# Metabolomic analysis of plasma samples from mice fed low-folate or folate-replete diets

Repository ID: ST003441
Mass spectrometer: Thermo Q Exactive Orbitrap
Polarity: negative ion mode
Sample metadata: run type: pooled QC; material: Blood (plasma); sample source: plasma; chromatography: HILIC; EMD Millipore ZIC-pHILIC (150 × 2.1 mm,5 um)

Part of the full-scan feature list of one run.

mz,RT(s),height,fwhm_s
174.955,619,4.6e5,167
274.105,619,4.1e5,11
233.925,619,3.7e5,90
156.944,619,2.7e5,168
234.922,619,2.6e5,88
370.870,619,2.5e5,65
293.892,619,1.8e5,141
117.020,621,2.7e5,7
155.947,624,3.4e5,168
166.055,626,1.6e6,13
147.030,626,9.1e5,23
117.020,626,3.5e5,7
194.940,626,2.0e5,163
358.882,626,1.4e5,103
228.932,627,1.5e5,163
94.981,629,5.1e6,12
162.961,631,2.1e5,164
121.030,632,2.8e5,12
191.020,633,5.9e5,22
94.981,634,4.8e6,6
101.025,636,8.3e5,5
129.020,636,5.0e5,25
87.009,636,2.5e5,25
239.017,637,2.8e5,13
94.981,640,5.0e6,6
101.025,640,1.7e6,11
258.922,640,2.9e5,179
145.015,642,3.9e6,12
396.958,643,1.5e5,13
91.022,645,4.9e5,29
115.077,645,2.5e5,53
166.055,648,1.6e6,48
94.981,651,5.0e6,11
154.948,651,3.1e6,47
172.958,652,6.0e6,23
193.036,654,3.1e5,19
179.057,655,3.8e5,12
134.018,656,2.2e5,5
94.981,657,4.8e6,27
133.015,661,8.4e6,11
